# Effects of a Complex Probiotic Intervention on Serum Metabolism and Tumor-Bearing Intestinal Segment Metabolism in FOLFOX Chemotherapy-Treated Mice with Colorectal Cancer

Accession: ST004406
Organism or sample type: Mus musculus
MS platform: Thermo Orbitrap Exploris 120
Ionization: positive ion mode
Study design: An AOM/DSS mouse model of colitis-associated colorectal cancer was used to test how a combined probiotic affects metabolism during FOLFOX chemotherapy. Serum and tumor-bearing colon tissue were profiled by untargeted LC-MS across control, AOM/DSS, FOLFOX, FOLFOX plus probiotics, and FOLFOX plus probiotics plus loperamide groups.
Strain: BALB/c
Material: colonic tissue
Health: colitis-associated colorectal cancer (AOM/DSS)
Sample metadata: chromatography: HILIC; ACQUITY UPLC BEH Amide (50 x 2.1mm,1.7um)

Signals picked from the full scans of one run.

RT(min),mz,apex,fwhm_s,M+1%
0.50,129.066,2.0e5,6,-
0.50,513.317,1.7e5,3,-
0.50,101.071,1.5e5,6,-
0.50,296.158,1.4e5,6,-
0.50,312.132,1.0e5,3,-
0.52,380.279,1.3e6,3,25
0.52,274.176,1.3e6,3,13
0.52,327.201,9.5e5,3,-
0.52,317.211,7.9e5,4,23
0.52,280.263,5.4e5,4,-
0.52,352.248,4.9e5,3,-
0.52,353.232,3.8e5,3,-
0.52,365.157,3.7e5,3,-
0.52,603.182,2.9e5,3,-
0.52,462.273,2.5e5,3,-
0.52,587.209,2.4e5,3,-
0.52,405.261,2.4e5,4,-
0.52,349.184,2.4e5,3,-
0.52,155.081,1.4e5,5,-
0.52,320.269,1.3e5,3,-
0.52,171.076,1.2e5,3,-
0.52,128.107,1.1e5,3,-
0.53,401.230,3.6e5,3,-
0.53,184.928,3.5e5,9,-
0.53,194.945,3.2e5,3,-
0.53,229.154,2.5e5,3,-
0.53,400.307,2.2e5,5,-
0.53,135.044,2.0e5,8,-
0.53,239.034,1.9e5,3,-
0.53,386.272,1.9e5,5,-
0.53,514.385,1.8e5,3,-
0.53,152.070,1.5e5,10,-
0.53,364.186,1.5e5,5,-
0.53,310.274,1.4e5,3,-
0.53,417.204,1.3e5,3,-
0.53,122.071,1.3e5,8,-
0.53,144.982,1.2e5,5,-
0.54,250.956,1.4e6,4,-
0.54,201.123,1.3e6,3,-
0.54,108.055,1.3e6,9,-
0.54,234.982,1.2e6,4,8
0.54,462.949,1.1e6,3,-
0.54,716.567,9.6e5,3,45
0.54,178.971,8.5e5,4,-
0.54,478.923,7.2e5,3,-
0.54,446.975,5.8e5,3,-
0.54,162.997,5.7e5,3,-
0.54,266.930,4.7e5,3,-
0.54,168.954,3.8e5,9,-
0.54,396.921,3.4e5,3,-
0.54,296.135,3.2e5,3,-
0.54,409.183,2.9e5,3,-
0.54,223.056,2.6e5,4,-
0.54,412.895,2.3e5,3,-
0.54,674.943,2.0e5,3,-
0.54,337.085,2.0e5,3,-
0.54,690.917,1.8e5,3,-
0.54,232.136,1.8e5,3,-
0.54,380.947,1.6e5,3,-
0.54,198.007,1.6e5,3,-
0.54,440.958,1.4e5,3,-
0.54,506.299,1.4e5,3,-
0.54,296.099,1.4e5,3,-
0.54,209.164,1.1e5,7,-
0.54,393.921,1.1e5,3,-
0.54,480.922,1.1e5,3,-
0.55,116.070,9.9e5,5,-
0.55,242.284,5.9e5,3,-
0.55,125.071,4.5e5,11,-
0.55,231.133,3.9e5,3,-
0.55,360.256,3.7e5,3,-
0.55,124.024,3.2e5,9,-
0.55,310.139,2.6e5,3,-
0.55,115.050,2.4e5,3,-
0.55,276.155,1.8e5,3,-
0.55,81.045,1.2e5,12,-
0.56,111.055,1.9e6,6,-
0.56,165.051,1.8e6,11,-
0.56,140.002,9.6e5,11,-
0.56,438.285,6.7e5,3,-
0.56,424.306,5.2e5,4,-
0.56,85.076,4.0e5,3,-
0.56,183.061,3.5e5,11,-
0.56,87.055,3.4e5,7,-
0.56,330.202,3.4e5,5,-
0.56,246.144,3.2e5,3,-
0.56,410.253,2.8e5,3,-
0.56,377.230,2.7e5,3,-
0.56,142.035,2.7e5,13,-
0.56,292.132,2.7e5,3,-
0.56,453.209,2.6e5,3,-
0.56,167.048,2.5e5,11,-
0.56,162.066,2.3e5,5,-
0.56,110.071,1.9e5,5,-
0.56,127.086,1.8e5,5,-
0.56,284.077,1.7e5,3,-
0.56,302.088,1.5e5,3,-
0.56,175.050,1.5e5,5,-
0.56,137.107,1.3e5,15,-
0.56,286.176,1.2e5,5,-
0.56,84.044,1.1e5,8,-
0.57,881.586,1.7e6,3,-
0.57,804.590,1.6e6,2,-
0.57,181.028,1.1e6,13,-
0.57,153.066,1.3e5,5,-
0.58,800.557,1.6e6,2,-
0.58,92.958,1.3e6,2,-
0.58,88.401,1.2e6,2,-
0.58,92.510,1.2e6,2,-
0.58,85.287,1.1e6,2,-
0.58,836.522,8.9e5,2,-
0.58,90.064,7.8e5,3,-
0.58,86.285,7.2e5,3,-
0.58,497.234,5.0e5,3,-
0.58,86.172,4.2e5,3,-
0.58,86.396,2.9e5,3,-
0.59,90.290,1.9e6,3,-
0.59,89.955,1.8e6,3,-
0.59,520.332,1.7e6,3,-
0.59,844.524,1.6e6,3,-
0.59,93.182,1.4e6,3,-
0.59,770.508,1.3e6,9,40
0.59,83.394,1.1e6,3,-
0.59,846.537,1.1e6,3,-
0.59,764.557,1.0e6,3,41
0.59,762.541,9.6e5,3,-
0.59,763.545,8.3e5,2,-
0.59,221.113,7.8e5,3,-
0.59,93.293,6.7e5,3,-
0.59,83.506,5.6e5,3,-
0.59,88.514,5.0e5,3,-
0.61,80.503,2.0e6,3,-
0.61,738.541,1.7e6,3,48
0.61,85.399,1.1e6,3,-
0.61,83.618,9.0e5,3,-
0.61,812.523,8.4e5,3,-
0.61,80.615,8.2e5,3,-
0.61,83.282,7.7e5,3,-
0.61,85.511,5.3e5,3,-
0.61,83.729,3.9e5,3,-
0.61,144.065,3.7e5,4,-
0.61,195.644,3.5e5,3,-
0.61,173.092,3.4e5,4,-
0.61,88.510,3.0e5,4,-
0.62,742.573,2.1e6,3,39
0.62,87.624,1.5e6,3,-
0.62,87.288,1.3e6,3,-
0.62,824.553,1.3e6,3,56
0.62,564.357,1.1e6,3,21
0.62,87.736,7.5e5,3,-
0.62,722.512,7.3e5,3,-
0.62,800.610,6.4e5,3,-
0.62,826.567,6.4e5,3,-
0.62,779.538,5.7e5,3,-
0.62,814.532,5.5e5,4,-
0.62,88.062,4.9e5,3,-
0.62,797.082,4.0e5,3,-
0.62,710.510,3.3e5,3,-
0.62,816.549,3.1e5,3,-
0.62,86.728,3.0e5,4,-
0.62,88.173,2.7e5,3,-
0.62,585.288,2.2e5,3,-
0.63,728.557,1.6e6,4,39
0.63,755.539,1.6e6,4,-
0.63,82.957,1.2e6,3,-
0.63,85.395,1.2e6,3,-
0.63,716.557,1.1e6,4,62
0.63,81.395,8.4e5,2,-
0.63,84.947,7.7e5,3,-
0.63,184.073,7.1e5,7,-
0.63,778.532,6.7e5,3,-
0.63,83.068,5.4e5,3,-
0.63,85.507,5.2e5,4,-
0.63,82.733,3.9e5,4,-
0.63,317.210,3.6e5,9,-
0.63,85.059,3.6e5,3,-
0.63,204.105,3.4e5,3,-
0.63,190.148,2.6e5,3,-
0.63,83.838,1.7e5,3,-
0.63,82.844,1.7e5,3,-
0.64,284.330,2.0e6,2,21
0.64,700.526,1.5e6,5,48
0.64,370.258,1.5e6,8,31
0.64,84.733,1.2e6,3,-
0.64,608.383,7.9e5,3,-
0.64,418.367,6.0e5,3,-
0.64,759.662,4.7e5,5,-
0.64,84.062,4.3e5,4,-
0.64,82.281,4.2e5,5,-
0.64,802.478,4.1e5,5,-
0.64,771.066,3.0e5,5,-
0.64,79.842,3.0e5,4,-
0.64,82.953,2.9e5,5,-
0.64,85.172,2.6e5,5,-
0.64,84.173,2.6e5,3,-
0.65,81.507,1.2e6,5,-
0.65,733.589,7.8e5,5,-
0.65,392.352,6.9e5,2,-
0.65,738.506,6.3e5,6,43
0.65,729.524,3.0e5,7,-
0.65,698.510,2.2e5,2,-
0.65,778.476,2.2e5,7,-
0.65,714.542,2.2e5,4,-
0.65,688.525,1.6e5,4,-
0.66,81.731,8.8e5,5,-
0.66,674.510,4.7e5,4,30
0.66,690.542,4.3e5,5,47
0.66,154.086,3.6e5,8,-
0.66,81.171,2.6e5,4,-
0.66,758.062,2.6e5,4,-
0.66,82.729,2.5e5,5,-
0.66,81.842,2.0e5,5,-
0.67,111.055,1.8e6,3,-
0.67,340.320,1.5e6,3,23
0.67,692.557,1.3e6,5,39
0.67,97.076,9.9e5,7,-
0.67,704.556,7.3e5,6,46
0.67,652.411,4.9e5,4,40
0.67,184.056,4.2e5,4,-
0.67,309.109,4.0e5,7,-
0.67,328.320,3.6e5,3,-
0.67,285.289,2.7e5,3,-
0.67,827.600,2.4e5,6,51
0.67,157.076,1.9e5,5,-
0.67,80.062,1.7e5,4,-
0.68,184.206,1.1e6,3,-
0.68,78.505,8.7e5,4,-
0.68,728.519,6.7e5,7,-
0.68,78.616,3.4e5,4,-
0.68,676.526,2.8e5,5,-
0.68,318.279,2.0e5,3,-
0.68,339.289,2.0e5,5,-
0.68,200.034,1.8e5,3,-
0.68,423.214,1.8e5,5,-
0.68,79.838,1.5e5,3,-
0.68,79.614,1.5e5,3,-
0.68,150.058,1.5e5,4,-
0.68,78.281,1.1e5,3,-
0.68,331.197,1.0e5,5,-
0.69,326.232,8.4e5,4,20
0.69,314.305,6.1e5,3,-
0.69,300.191,4.5e5,6,-
0.69,714.506,4.0e5,5,42
0.69,121.051,3.4e5,4,-
0.69,744.496,3.4e5,6,38
0.69,430.316,2.8e5,5,-
0.69,702.505,2.2e5,5,-
0.69,822.564,1.7e5,4,-
0.69,195.122,1.2e5,31,-
0.69,554.175,1.1e5,13,-
0.71,692.521,7.6e5,5,44
0.71,371.290,5.9e5,4,-
0.71,690.505,5.9e5,5,-
0.71,381.263,4.5e5,4,-
0.71,150.055,4.1e5,11,-
0.71,696.437,3.2e5,3,-
0.71,319.226,3.1e5,8,-
0.71,302.171,2.7e5,5,-
0.71,323.105,2.0e5,5,-
0.71,100.112,1.8e5,27,-
0.71,754.478,1.5e5,5,-
0.71,152.070,1.3e5,29,-
0.71,155.118,1.3e5,24,-
0.71,120.080,1.1e5,13,-
0.72,678.506,1.1e6,5,41
0.72,168.065,6.9e5,10,-
0.72,175.086,2.4e5,27,-
0.72,81.045,2.0e5,13,-
0.72,363.252,1.8e5,4,-
0.72,750.597,1.7e5,5,-
0.72,214.253,1.6e5,3,-
0.72,842.590,1.6e5,5,-
0.72,298.096,1.5e5,6,-
0.72,854.623,1.5e5,4,-
0.72,542.287,1.2e5,14,-
0.72,381.187,1.2e5,3,-
0.72,345.242,1.2e5,3,-
0.72,75.055,1.1e5,34,-
0.73,398.289,1.2e6,7,21
0.73,99.055,6.6e5,24,-
0.73,306.118,3.8e5,12,-
0.73,320.145,3.5e5,3,-
0.73,113.071,3.3e5,6,-
0.73,110.071,2.8e5,29,-
0.73,175.050,1.9e5,18,-
0.73,167.081,1.8e5,28,-
0.73,135.044,1.7e5,11,-
0.73,256.263,1.7e5,18,-
0.73,114.091,1.7e5,31,-
0.73,122.071,1.7e5,6,-
0.73,428.336,1.6e5,6,-
0.73,290.080,1.3e5,9,-
0.73,126.066,1.2e5,12,-
0.73,139.123,1.1e5,29,-
0.74,207.097,1.7e6,4,-
0.74,70.029,1.6e6,20,-
0.74,177.087,9.1e5,4,-
0.74,108.055,8.8e5,27,-
0.74,217.118,8.0e5,3,-
0.74,87.055,5.5e5,27,-
0.74,99.091,5.1e5,25,-
0.74,88.076,4.7e5,31,-
0.74,270.315,4.2e5,3,-
0.74,163.042,3.8e5,3,-
0.74,173.071,3.5e5,29,-
0.74,177.066,3.2e5,26,-
0.74,299.080,3.1e5,3,-
0.74,86.096,3.1e5,30,-
0.74,365.203,2.9e5,3,-
0.74,169.076,2.8e5,21,-
0.74,444.332,2.5e5,11,-
0.74,191.081,2.4e5,25,-
0.74,85.076,2.1e5,28,-
0.74,120.065,1.9e5,22,-
0.74,218.092,1.8e5,26,-
0.74,97.039,1.8e5,31,-
0.74,193.144,1.8e5,31,-
0.74,337.036,1.6e5,3,-
0.74,189.087,1.5e5,3,-
0.74,174.066,1.4e5,26,-
0.74,141.102,1.4e5,31,-
0.74,130.086,1.4e5,24,-
0.74,125.107,1.3e5,33,-
0.74,424.305,1.1e5,5,-
0.75,529.530,3.1e5,3,-
0.75,159.076,2.7e5,3,-
0.75,140.082,2.7e5,4,-
0.75,212.118,2.4e5,3,-
0.75,379.248,1.7e5,7,-
0.75,162.055,1.7e5,15,-
0.75,430.404,1.4e5,3,-
0.75,442.316,1.4e5,8,-
0.75,158.060,1.3e5,18,-
0.75,147.055,1.0e5,25,-
0.75,396.274,1.0e5,5,-
0.76,226.180,1.4e6,4,14
0.76,274.274,9.0e5,22,18
0.76,244.190,8.7e5,4,-
0.76,274.093,3.1e5,25,-
0.76,167.092,3.0e5,5,-
0.76,198.185,2.0e5,3,-
0.76,189.065,1.8e5,27,-
0.76,289.248,1.7e5,3,-
0.76,257.066,1.7e5,20,-
0.76,344.074,1.3e5,9,-
0.76,346.331,1.3e5,4,-
0.76,740.463,1.1e5,3,-
0.77,251.077,1.8e6,4,13
0.77,337.237,1.0e6,7,22
0.77,281.095,5.3e5,5,-
0.77,289.033,4.2e5,3,-
0.77,372.274,4.2e5,9,22
0.77,377.230,4.1e5,9,-
0.77,393.203,3.7e5,7,24
0.77,296.135,2.4e5,4,-
0.77,273.060,2.3e5,3,-
0.77,513.318,2.1e5,5,-
0.77,301.216,1.1e5,9,-
0.77,246.133,1.0e5,4,-
0.78,242.284,7.4e5,4,15
0.78,214.118,5.1e5,4,-
0.78,153.066,2.7e5,20,-
0.78,287.077,2.6e5,18,-
0.78,660.511,1.7e5,6,-
0.79,166.050,1.1e6,7,8
0.79,232.129,7.5e5,4,-
0.79,286.310,3.5e5,9,-
0.79,215.102,2.9e5,4,-
0.79,411.187,2.8e5,4,-
0.79,320.294,2.8e5,5,-
0.79,449.143,1.5e5,4,-
0.79,545.271,1.4e5,5,-
0.79,202.057,1.3e5,16,-
0.79,433.169,1.1e5,4,-
0.81,291.079,3.6e5,4,-
0.81,183.965,2.5e5,10,-
0.81,357.274,2.1e5,6,-
0.81,100.076,2.0e5,35,-
0.81,312.217,1.7e5,6,-
0.81,401.262,1.2e5,5,-
0.81,353.148,1.1e5,7,-
0.82,200.237,6.5e5,3,-
0.82,416.300,5.4e5,9,24
0.82,282.119,3.1e5,4,-
0.82,497.279,1.6e5,5,-
0.82,267.108,1.3e5,3,-
0.83,199.939,2.8e5,8,-
0.83,248.124,1.6e5,5,-
0.83,215.913,1.6e5,9,-
0.83,421.256,1.4e5,11,-
0.83,498.319,1.3e5,30,-
0.83,317.182,1.2e5,5,-
0.83,284.294,1.2e5,9,-
0.83,300.289,1.2e5,16,-
0.83,842.629,1.1e5,5,59
0.84,299.088,8.8e5,23,14
0.84,313.154,4.7e5,6,18
0.84,440.300,4.3e5,5,24
0.84,393.225,4.0e5,6,23
0.84,409.199,3.0e5,19,22
